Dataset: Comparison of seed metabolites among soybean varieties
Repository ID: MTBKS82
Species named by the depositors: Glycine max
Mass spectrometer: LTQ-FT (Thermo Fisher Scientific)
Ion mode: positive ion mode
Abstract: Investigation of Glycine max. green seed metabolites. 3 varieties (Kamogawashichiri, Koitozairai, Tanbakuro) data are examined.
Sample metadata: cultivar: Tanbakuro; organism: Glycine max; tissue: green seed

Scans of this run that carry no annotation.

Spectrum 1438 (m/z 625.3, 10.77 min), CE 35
608.5   431 / 607.3   999 / 593.3   180 / 414.4   106 / 413.3   571 / 412.5   45 / 411.2   55 / 395.3   151 / 381.3   84 / 195.3   57

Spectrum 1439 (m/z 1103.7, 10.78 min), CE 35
1084.7   171 / 1083.6   209 / 1044.5   271 / 1043.4   440 / 892.4   198 / 666.3   437 / 665.4   999 / 647.4   240 / 486.3   138 / 485.4   132

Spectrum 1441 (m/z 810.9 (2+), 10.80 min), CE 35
1165.6   102 / 1164.6   182 / 788.6   96 / 787.9   111 / 737.5   101 / 736.7   999 / 722.7   162 / 681.1   128 / 680.1   585 / 666.2   152

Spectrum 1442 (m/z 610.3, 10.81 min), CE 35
578.3   73 / 577.4   202 / 449.3   180 / 448.2   921 / 436.3   109 / 398.3   252 / 397.2   999 / 368.2   111 / 365.3   143 / 195.1   176

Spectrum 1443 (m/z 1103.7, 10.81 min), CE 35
1084.7   147 / 1083.8   194 / 1044.6   176 / 1043.4   303 / 892.3   99 / 666.3   347 / 665.3   999 / 647.5   153 / 486.3   127 / 485.4   148

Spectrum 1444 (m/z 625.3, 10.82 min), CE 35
608.5   347 / 607.9   53 / 607.3   999 / 594.3   59 / 593.2   171 / 414.3   139 / 413.3   374 / 395.4   172 / 381.3   97 / 195.1   71

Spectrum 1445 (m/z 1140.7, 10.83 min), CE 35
1123.6   153 / 1122.7   213 / 1121.6   465 / 1084.7   94 / 1083.7   245 / 1082.6   627 / 1081.7   999 / 1053.5   57 / 1011.5   41 / 1010.7   75

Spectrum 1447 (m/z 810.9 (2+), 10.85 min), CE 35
1165.6   169 / 1164.6   304 / 1065.6   148 / 788.5   170 / 737.0   974 / 736.4   999 / 723.2   151 / 680.5   559 / 679.9   569 / 665.8   142

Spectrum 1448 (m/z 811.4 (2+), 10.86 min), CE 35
1165.6   170 / 1164.5   330 / 788.2   270 / 737.1   999 / 736.4   900 / 722.4   171 / 680.5   467 / 679.8   579 / 666.6   175 / 665.8   194

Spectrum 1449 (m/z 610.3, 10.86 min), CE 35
577.3   233 / 449.4   215 / 448.2   921 / 436.2   133 / 398.3   224 / 397.2   999 / 368.3   104 / 365.2   128 / 236.2   83 / 195.1   145

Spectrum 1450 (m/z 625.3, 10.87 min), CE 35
608.4   320 / 607.3   999 / 593.4   123 / 414.4   74 / 413.4   368 / 412.8   98 / 411.3   79 / 395.4   155 / 381.5   66 / 322.3   78

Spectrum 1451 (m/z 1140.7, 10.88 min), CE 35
1124.8   46 / 1123.6   65 / 1122.7   207 / 1121.6   499 / 1084.7   71 / 1083.7   296 / 1082.7   664 / 1081.7   999 / 1053.7   55

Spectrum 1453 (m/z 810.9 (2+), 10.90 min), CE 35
1165.6   158 / 1164.6   314 / 788.6   185 / 787.8   165 / 737.2   999 / 736.4   949 / 722.4   180 / 680.5   510 / 679.9   539 / 666.1   283

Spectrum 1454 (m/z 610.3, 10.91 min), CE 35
578.3   101 / 577.3   247 / 449.4   240 / 448.3   993 / 436.1   172 / 398.2   281 / 397.3   999 / 368.3   117 / 365.2   147 / 195.1   133

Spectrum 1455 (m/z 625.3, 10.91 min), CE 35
608.5   436 / 607.3   999 / 594.3   45 / 593.3   171 / 414.4   144 / 413.3   561 / 411.2   76 / 395.4   168 / 381.3   116 / 294.5   41

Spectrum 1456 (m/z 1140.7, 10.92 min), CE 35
1123.6   81 / 1122.6   193 / 1121.6   364 / 1083.6   166 / 1082.6   493 / 1081.6   999 / 1010.7   44

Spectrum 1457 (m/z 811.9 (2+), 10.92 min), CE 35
1165.6   97 / 1164.7   168 / 1065.6   79 / 788.2   157 / 737.5   162 / 736.6   999 / 722.6   123 / 681.0   132 / 680.1   539 / 666.6   113

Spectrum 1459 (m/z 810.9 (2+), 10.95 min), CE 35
1165.6   133 / 1164.6   194 / 793.7   95 / 788.1   127 / 737.6   171 / 736.6   999 / 723.2   116 / 722.4   111 / 680.2   575 / 666.1   106

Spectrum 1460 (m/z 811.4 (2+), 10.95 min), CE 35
1165.6   142 / 1164.6   343 / 1065.5   144 / 788.6   148 / 737.1   999 / 736.3   932 / 723.3   146 / 680.6   547 / 679.9   597 / 666.0   165

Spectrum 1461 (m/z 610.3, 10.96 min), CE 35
578.3   85 / 577.3   182 / 449.3   254 / 448.3   999 / 436.2   118 / 398.3   231 / 397.2   973 / 368.3   80 / 365.4   109 / 195.2   134

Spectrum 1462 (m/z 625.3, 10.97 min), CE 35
608.3   454 / 607.3   999 / 594.3   71 / 593.4   69 / 414.2   88 / 413.2   570 / 411.2   50 / 395.4   185 / 382.3   42 / 381.4   122

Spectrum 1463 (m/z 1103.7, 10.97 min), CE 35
1084.6   114 / 1083.7   205 / 1044.5   201 / 1043.5   383 / 892.6   120 / 891.8   92 / 666.4   367 / 665.3   999 / 647.3   204 / 485.4   148

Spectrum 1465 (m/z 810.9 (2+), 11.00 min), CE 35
1221.6   86 / 1165.6   103 / 1164.6   160 / 1065.5   97 / 788.1   149 / 737.7   175 / 736.6   999 / 681.2   105 / 680.1   571 / 665.8   97

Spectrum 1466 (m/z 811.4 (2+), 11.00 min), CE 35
1165.6   116 / 1164.6   143 / 1065.5   93 / 788.4   184 / 737.6   211 / 736.7   999 / 722.7   140 / 680.6   359 / 679.9   280 / 666.2   175

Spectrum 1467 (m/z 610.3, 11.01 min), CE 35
578.3   93 / 577.3   232 / 449.3   220 / 448.3   999 / 436.2   144 / 398.3   233 / 397.3   915 / 368.2   133 / 365.3   124 / 195.1   139

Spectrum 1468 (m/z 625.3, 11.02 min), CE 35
608.3   293 / 607.3   999 / 594.4   72 / 593.3   88 / 414.3   94 / 413.3   579 / 411.3   95 / 395.2   135 / 381.2   78 / 354.2   45

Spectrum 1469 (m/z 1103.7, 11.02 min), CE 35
1084.6   125 / 1083.6   176 / 1044.5   150 / 1043.4   377 / 666.4   363 / 665.3   999 / 647.4   226 / 607.4   125 / 486.3   130 / 485.4   143

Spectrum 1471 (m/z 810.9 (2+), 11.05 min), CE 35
1221.6   90 / 1164.6   183 / 1065.6   88 / 788.1   173 / 737.6   180 / 736.6   999 / 723.1   106 / 680.5   223 / 679.8   352 / 665.9   126

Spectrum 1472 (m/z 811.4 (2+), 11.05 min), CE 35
1165.6   151 / 1164.6   385 / 793.2   164 / 788.1   319 / 737.1   999 / 736.4   901 / 722.7   263 / 681.1   193 / 680.1   765 / 666.2   253

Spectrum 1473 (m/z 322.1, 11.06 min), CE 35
304.2   56 / 194.1   71 / 193.1   999 / 176.1   133 / 158.0   67

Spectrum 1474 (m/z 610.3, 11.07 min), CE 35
577.4   251 / 449.4   258 / 448.3   999 / 436.2   119 / 398.3   273 / 397.3   999 / 396.5   108 / 368.4   108 / 365.2   148 / 195.1   174

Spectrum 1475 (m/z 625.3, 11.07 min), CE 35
608.3   252 / 607.3   999 / 594.4   67 / 593.3   128 / 414.2   138 / 413.3   476 / 411.4   73 / 395.2   161 / 381.3   84 / 363.3   56

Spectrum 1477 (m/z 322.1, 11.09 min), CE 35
304.2   56 / 194.1   63 / 193.1   999 / 176.1   117 / 158.0   64

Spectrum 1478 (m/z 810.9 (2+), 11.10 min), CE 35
1165.5   105 / 1164.6   192 / 1065.5   91 / 788.2   167 / 737.6   109 / 736.6   999 / 722.7   151 / 680.6   352 / 679.8   362 / 666.1   151

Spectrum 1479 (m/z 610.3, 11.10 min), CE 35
577.4   244 / 449.3   225 / 448.3   999 / 436.3   111 / 398.3   224 / 397.3   881 / 396.6   107 / 368.2   87 / 365.2   112 / 195.1   127

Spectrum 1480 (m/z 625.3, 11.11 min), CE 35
608.4   314 / 607.4   999 / 593.4   104 / 414.4   135 / 413.3   627 / 411.3   82 / 395.3   165 / 382.3   47 / 381.4   93 / 195.2   60

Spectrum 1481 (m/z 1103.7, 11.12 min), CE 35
1084.7   164 / 1083.6   227 / 1044.5   158 / 1043.5   363 / 892.3   155 / 666.4   459 / 665.3   999 / 647.4   232 / 486.4   124 / 485.4   139

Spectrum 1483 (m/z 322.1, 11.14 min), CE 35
304.2   56 / 194.1   64 / 193.1   999 / 176.1   128 / 158.0   63

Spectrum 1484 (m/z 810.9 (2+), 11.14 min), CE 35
1165.6   134 / 1164.5   239 / 1065.6   109 / 788.2   190 / 737.6   177 / 736.6   999 / 722.7   174 / 681.1   99 / 680.1   570 / 666.1   172

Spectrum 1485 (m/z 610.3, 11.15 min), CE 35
578.4   115 / 577.4   207 / 449.3   203 / 448.3   998 / 398.3   247 / 397.3   999 / 396.7   122 / 368.2   137 / 365.3   160 / 195.2   176

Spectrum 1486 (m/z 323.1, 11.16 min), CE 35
304.2   60 / 233.1   45 / 195.1   47 / 194.1   86 / 193.1   999 / 176.2   105 / 158.0   56

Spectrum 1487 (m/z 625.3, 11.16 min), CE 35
608.5   300 / 607.3   999 / 594.4   57 / 593.3   118 / 414.2   99 / 413.3   440 / 411.4   74 / 395.3   130 / 381.3   145

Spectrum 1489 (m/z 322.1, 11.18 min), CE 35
304.2   53 / 194.2   65 / 193.1   999 / 176.0   114 / 158.1   67

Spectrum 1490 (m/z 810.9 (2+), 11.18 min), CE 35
1165.6   111 / 1164.5   199 / 793.2   92 / 788.1   181 / 737.7   145 / 736.7   999 / 723.1   101 / 681.0   105 / 680.1   679 / 666.1   211

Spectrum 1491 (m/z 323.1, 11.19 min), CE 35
304.1   42 / 233.1   40 / 195.0   47 / 194.1   91 / 193.1   999 / 176.1   101 / 158.1   51

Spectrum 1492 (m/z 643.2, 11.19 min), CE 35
322.1   999 / 193.2   75

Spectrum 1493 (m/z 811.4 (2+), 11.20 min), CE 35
1165.6   94 / 1164.6   146 / 1065.6   90 / 788.2   182 / 737.6   180 / 736.6   999 / 722.7   151 / 681.1   132 / 680.0   473 / 665.9   145

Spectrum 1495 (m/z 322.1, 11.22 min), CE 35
304.2   54 / 233.1   42 / 194.1   61 / 193.1   999 / 176.1   118 / 158.0   59

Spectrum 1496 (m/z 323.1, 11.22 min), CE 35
304.2   55 / 233.2   40 / 195.2   40 / 194.1   85 / 193.1   999 / 176.1   95 / 158.2   56

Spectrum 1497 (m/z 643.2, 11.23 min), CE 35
322.1   999 / 193.2   125

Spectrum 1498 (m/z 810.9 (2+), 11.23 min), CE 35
1221.6   126 / 1165.6   174 / 1164.6   303 / 788.2   271 / 737.1   999 / 736.4   829 / 722.5   126 / 680.9   172 / 680.1   837 / 666.1   260

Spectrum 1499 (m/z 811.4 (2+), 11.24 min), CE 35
1165.6   88 / 1164.6   195 / 1065.6   91 / 788.1   190 / 737.6   185 / 736.6   999 / 722.6   149 / 680.8   300 / 679.9   311 / 666.1   142

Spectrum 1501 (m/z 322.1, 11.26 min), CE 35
304.1   51 / 233.2   43 / 194.2   60 / 193.1   999 / 176.1   116 / 158.0   54

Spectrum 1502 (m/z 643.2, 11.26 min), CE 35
322.1   999 / 193.0   62

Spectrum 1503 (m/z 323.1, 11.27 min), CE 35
304.2   53 / 195.2   41 / 194.1   69 / 193.1   999 / 176.1   97 / 158.1   54

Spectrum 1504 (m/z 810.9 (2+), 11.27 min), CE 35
1221.7   107 / 1165.7   96 / 1164.6   191 / 788.2   176 / 737.6   181 / 736.6   999 / 722.7   145 / 681.1   144 / 680.1   516 / 666.1   150

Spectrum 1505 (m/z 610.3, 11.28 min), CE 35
578.4   91 / 577.3   257 / 449.3   284 / 448.3   909 / 436.2   153 / 398.3   251 / 397.3   999 / 396.6   85 / 365.2   119 / 195.1   185

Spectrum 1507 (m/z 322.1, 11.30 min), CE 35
304.2   58 / 233.1   41 / 194.2   58 / 193.1   999 / 176.1   105 / 158.1   57

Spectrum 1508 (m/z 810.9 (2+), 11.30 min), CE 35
1165.7   138 / 1164.6   203 / 1065.5   101 / 788.1   173 / 737.6   215 / 736.6   999 / 722.7   150 / 681.0   155 / 680.1   583 / 666.6   103

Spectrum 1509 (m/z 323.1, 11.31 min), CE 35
304.2   56 / 233.1   40 / 195.1   48 / 194.1   85 / 193.1   999 / 176.0   104 / 158.2   51

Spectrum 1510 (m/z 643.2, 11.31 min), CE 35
625.3   58 / 623.2   81 / 513.2   50 / 512.4   45 / 383.2   43 / 322.2   999 / 193.1   87

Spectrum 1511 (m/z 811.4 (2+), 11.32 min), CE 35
1165.6   118 / 1164.6   155 / 788.2   163 / 737.6   252 / 736.7   999 / 722.7   156 / 681.1   100 / 680.1   527 / 666.7   116 / 665.9   89

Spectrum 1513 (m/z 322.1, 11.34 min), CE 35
304.2   60 / 233.1   49 / 194.1   66 / 193.1   999 / 176.2   124 / 158.1   67

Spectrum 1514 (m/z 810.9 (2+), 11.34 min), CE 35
1221.6   185 / 1165.6   186 / 1164.6   307 / 737.1   923 / 736.4   999 / 722.6   239 / 680.6   660 / 679.8   616 / 666.7   223 / 665.9   215

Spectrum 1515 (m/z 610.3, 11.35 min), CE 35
578.3   106 / 577.3   253 / 449.2   302 / 448.2   962 / 436.2   151 / 398.3   261 / 397.3   999 / 368.2   137 / 365.4   142 / 195.2   169

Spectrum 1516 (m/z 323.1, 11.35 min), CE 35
304.2   67 / 268.2   79 / 233.1   45 / 195.1   48 / 194.1   83 / 193.1   999 / 176.1   113 / 158.1   58

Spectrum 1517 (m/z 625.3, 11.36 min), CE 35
609.3   46 / 608.3   371 / 607.3   999 / 593.2   172 / 414.3   159 / 413.3   606 / 411.3   70 / 395.3   167 / 381.3   93 / 195.1   64

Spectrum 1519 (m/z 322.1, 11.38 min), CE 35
304.2   64 / 233.2   44 / 194.1   66 / 193.1   999 / 176.1   119 / 158.1   60

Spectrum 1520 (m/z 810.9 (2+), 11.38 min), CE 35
1221.5   162 / 1165.6   197 / 1164.6   281 / 788.3   283 / 737.0   626 / 736.4   999 / 722.6   251 / 681.2   195 / 680.1   910 / 666.1   236

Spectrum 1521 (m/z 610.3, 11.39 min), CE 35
577.3   259 / 449.2   250 / 448.3   999 / 436.2   126 / 398.3   258 / 397.3   869 / 396.7   188 / 365.2   122 / 236.2   107 / 195.2   131

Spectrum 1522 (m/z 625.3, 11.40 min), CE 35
608.3   410 / 607.3   999 / 594.4   77 / 593.3   132 / 414.3   115 / 413.3   480 / 411.4   66 / 395.2   181 / 381.2   60 / 195.2   41

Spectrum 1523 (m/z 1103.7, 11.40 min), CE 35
1084.7   92 / 1083.6   180 / 1044.5   246 / 1043.5   306 / 892.5   149 / 666.3   335 / 665.3   999 / 647.3   271 / 486.3   147 / 485.4   121

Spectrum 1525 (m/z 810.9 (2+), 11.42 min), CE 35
1165.6   88 / 1164.6   159 / 788.1   125 / 737.5   209 / 736.6   999 / 723.1   93 / 681.1   109 / 680.1   543 / 666.6   94 / 665.8   99

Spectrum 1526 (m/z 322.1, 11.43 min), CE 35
304.1   60 / 256.7   69 / 233.2   50 / 194.1   84 / 193.1   999 / 190.1   79 / 176.1   117 / 158.1   52 / 132.2   50 / 130.1   43

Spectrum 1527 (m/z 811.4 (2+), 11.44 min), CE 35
1165.7   173 / 1164.6   321 / 788.2   247 / 737.1   999 / 736.4   769 / 722.7   182 / 680.5   616 / 679.8   524 / 666.7   175 / 665.9   170

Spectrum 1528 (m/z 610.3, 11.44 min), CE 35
577.4   209 / 449.3   245 / 448.2   998 / 436.2   126 / 398.3   229 / 397.3   999 / 368.2   111 / 365.2   135 / 236.2   89 / 195.1   186

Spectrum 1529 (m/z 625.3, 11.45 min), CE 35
608.3   385 / 607.3   999 / 593.2   145 / 414.4   102 / 413.2   430 / 411.3   86 / 396.4   45 / 395.3   146 / 381.3   108

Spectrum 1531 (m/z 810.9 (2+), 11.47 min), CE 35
1165.6   108 / 1164.6   211 / 788.1   167 / 737.6   195 / 736.6   999 / 723.1   108 / 680.6   320 / 679.8   281 / 666.6   103 / 665.9   129

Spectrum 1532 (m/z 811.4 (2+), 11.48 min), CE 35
1221.6   88 / 1165.6   96 / 1164.5   182 / 788.2   161 / 737.6   200 / 736.7   999 / 722.7   142 / 681.1   105 / 680.1   602 / 666.1   220

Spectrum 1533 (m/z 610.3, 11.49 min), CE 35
578.4   104 / 577.4   247 / 449.3   229 / 448.3   999 / 436.2   104 / 398.3   199 / 397.3   981 / 368.4   83 / 365.2   116 / 195.2   163

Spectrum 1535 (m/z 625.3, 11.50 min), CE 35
608.4   351 / 607.3   999 / 606.7   70 / 593.4   124 / 414.3   190 / 413.2   564 / 411.3   70 / 395.3   176 / 381.2   94

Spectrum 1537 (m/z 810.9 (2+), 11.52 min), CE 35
1165.6   191 / 1164.6   190 / 788.0   282 / 737.1   905 / 736.3   832 / 723.1   163 / 722.3   145 / 681.1   162 / 680.1   999 / 666.1   195

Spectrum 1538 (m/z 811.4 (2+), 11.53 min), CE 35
1165.5   107 / 1164.6   170 / 1065.5   97 / 788.2   190 / 737.6   256 / 736.6   999 / 722.7   179 / 680.6   306 / 679.9   306 / 666.1   173

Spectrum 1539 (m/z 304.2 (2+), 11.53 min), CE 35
286.1   64 / 215.1   68 / 176.2   58 / 175.1   999 / 157.1   40

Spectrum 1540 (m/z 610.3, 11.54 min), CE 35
577.3   213 / 449.3   225 / 448.2   999 / 436.1   130 / 398.4   232 / 397.2   985 / 368.1   111 / 365.3   139 / 236.1   87 / 195.1   156

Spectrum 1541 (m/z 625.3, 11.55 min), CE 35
608.4   387 / 607.3   999 / 593.4   165 / 414.3   118 / 413.2   523 / 411.4   61 / 396.3   86 / 395.3   204 / 381.2   94 / 363.1   48

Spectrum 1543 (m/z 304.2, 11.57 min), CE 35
286.2   56 / 215.1   73 / 176.2   73 / 175.1   999

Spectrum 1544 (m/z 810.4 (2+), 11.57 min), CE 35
1165.6   139 / 1164.6   178 / 788.1   197 / 737.6   172 / 736.6   999 / 722.6   160 / 681.0   123 / 680.1   527 / 666.6   95 / 665.9   143

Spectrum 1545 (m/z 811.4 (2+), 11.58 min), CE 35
1165.6   109 / 1164.6   180 / 793.8   78 / 788.5   116 / 737.6   218 / 736.7   999 / 722.7   167 / 681.2   129 / 680.1   604 / 666.1   155

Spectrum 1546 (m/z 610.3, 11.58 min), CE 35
577.3   230 / 449.3   244 / 448.3   847 / 436.2   117 / 398.3   256 / 397.2   999 / 368.2   89 / 365.1   145 / 236.3   82 / 195.1   167

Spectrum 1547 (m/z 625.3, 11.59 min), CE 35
608.3   378 / 607.3   999 / 593.4   126 / 414.4   84 / 413.3   530 / 412.6   83 / 411.3   125 / 396.3   48 / 395.3   204 / 381.3   56

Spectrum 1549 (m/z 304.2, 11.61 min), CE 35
286.2   61 / 215.2   73 / 176.2   70 / 175.1   999

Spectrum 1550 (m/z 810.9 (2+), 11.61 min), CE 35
1221.7   96 / 1165.6   131 / 1164.6   172 / 788.5   143 / 737.5   241 / 736.6   999 / 722.6   177 / 680.5   331 / 679.8   277 / 665.8   118

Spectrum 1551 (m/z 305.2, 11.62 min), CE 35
286.2   46 / 215.1   68 / 176.2   82 / 175.1   999

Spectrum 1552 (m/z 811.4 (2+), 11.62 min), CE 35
1165.6   134 / 1164.5   176 / 788.8   121 / 787.9   127 / 737.5   209 / 736.6   999 / 722.7   192 / 680.5   351 / 679.8   318 / 666.6   107

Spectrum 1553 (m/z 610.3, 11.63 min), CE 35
577.3   234 / 449.3   232 / 448.3   969 / 436.2   158 / 398.4   250 / 397.3   999 / 368.2   114 / 365.4   118 / 236.2   113 / 195.1   187

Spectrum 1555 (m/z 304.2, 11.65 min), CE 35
286.2   63 / 215.2   76 / 176.2   68 / 175.1   999

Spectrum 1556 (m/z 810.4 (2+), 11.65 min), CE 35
1165.5   98 / 1164.6   164 / 793.6   91 / 788.2   146 / 737.6   198 / 736.7   999 / 722.7   147 / 681.1   108 / 680.1   553 / 666.1   207

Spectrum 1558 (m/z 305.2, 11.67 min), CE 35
286.2   51 / 215.1   69 / 176.2   79 / 175.1   999

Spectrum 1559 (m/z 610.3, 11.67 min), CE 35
577.3   270 / 449.4   234 / 448.3   999 / 436.2   147 / 398.4   254 / 397.3   994 / 396.6   112 / 368.2   106 / 365.2   108 / 195.2   187

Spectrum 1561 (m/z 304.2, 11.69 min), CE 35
286.2   59 / 215.2   64 / 176.1   73 / 175.1   999

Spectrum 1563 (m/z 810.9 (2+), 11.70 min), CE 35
1165.6   242 / 1164.6   324 / 1065.6   155 / 788.1   219 / 737.1   956 / 736.3   973 / 722.7   236 / 681.0   192 / 680.1   999 / 665.9   167

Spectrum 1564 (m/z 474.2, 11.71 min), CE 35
360.0   303 / 359.1   999 / 324.9   166 / 311.9   358 / 307.0   101 / 293.8   369 / 289.0   153 / 244.1   129 / 231.2   193 / 227.2   92

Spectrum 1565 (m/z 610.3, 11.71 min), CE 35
578.3   79 / 577.3   235 / 449.2   212 / 448.2   999 / 436.2   116 / 398.4   246 / 397.2   868 / 368.3   73 / 365.3   93 / 195.1   147

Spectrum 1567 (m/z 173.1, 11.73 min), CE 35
156.0   559 / 155.1   999 / 154.2   358 / 145.3   287 / 132.1   349 / 130.6   299 / 128.1   958 / 127.2   282 / 126.0   249 / 114.0   358

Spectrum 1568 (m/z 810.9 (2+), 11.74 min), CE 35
1221.6   104 / 1164.6   191 / 788.6   107 / 787.9   97 / 737.6   205 / 736.6   999 / 722.6   150 / 681.1   115 / 680.1   522 / 666.2   177

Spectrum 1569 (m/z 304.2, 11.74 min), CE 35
286.3   75 / 215.2   71 / 176.2   61 / 175.1   999 / 157.2   44

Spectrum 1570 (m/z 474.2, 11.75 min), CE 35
457.0   55 / 360.1   191 / 359.2   999 / 342.1   56 / 324.8   42 / 312.0   151 / 294.1   212 / 244.1   120 / 231.2   140

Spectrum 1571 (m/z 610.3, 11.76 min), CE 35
577.3   257 / 449.3   245 / 448.2   999 / 436.2   166 / 398.3   256 / 397.3   977 / 396.6   93 / 368.2   127 / 365.2   157 / 195.2   142

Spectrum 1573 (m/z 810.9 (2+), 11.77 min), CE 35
1165.6   258 / 1164.6   316 / 1065.5   176 / 788.6   247 / 787.9   207 / 737.1   997 / 736.4   999 / 680.5   585 / 679.8   550 / 666.2   299

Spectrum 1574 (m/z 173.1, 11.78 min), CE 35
156.1   443 / 155.1   999 / 154.3   376 / 151.2   138 / 145.2   224 / 144.3   119 / 128.1   384 / 127.1   176 / 126.1   160 / 89.1   111

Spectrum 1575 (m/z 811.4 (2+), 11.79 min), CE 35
1165.6   110 / 1164.5   210 / 788.2   162 / 737.6   194 / 736.6   999 / 723.1   96 / 722.5   101 / 681.1   138 / 680.1   607 / 666.1   139

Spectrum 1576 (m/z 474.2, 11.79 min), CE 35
458.2   94 / 456.0   129 / 360.2   105 / 359.4   999 / 358.7   295 / 324.5   91 / 312.1   249 / 294.0   172 / 244.2   215 / 231.2   289

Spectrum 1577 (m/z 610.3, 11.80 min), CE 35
577.3   246 / 449.3   267 / 448.2   999 / 436.2   173 / 398.4   226 / 397.3   938 / 396.6   106 / 368.3   142 / 365.3   152 / 195.1   187

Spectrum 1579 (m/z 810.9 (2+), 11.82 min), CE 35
1221.6   115 / 1165.7   141 / 1164.6   206 / 788.1   153 / 737.6   197 / 736.6   999 / 722.6   159 / 680.6   360 / 679.9   336 / 666.2   137

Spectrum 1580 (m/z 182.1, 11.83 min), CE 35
166.2   87 / 165.1   999 / 136.1   255

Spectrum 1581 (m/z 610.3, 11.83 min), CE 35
578.4   69 / 577.4   207 / 449.4   169 / 448.2   879 / 436.1   116 / 398.2   220 / 397.2   999 / 368.3   91 / 365.2   112 / 195.0   166

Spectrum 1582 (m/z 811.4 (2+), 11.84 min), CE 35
1221.6   140 / 1165.6   210 / 1164.5   269 / 1065.6   139 / 788.1   242 / 737.1   999 / 736.3   811 / 680.6   508 / 679.8   407 / 666.1   187
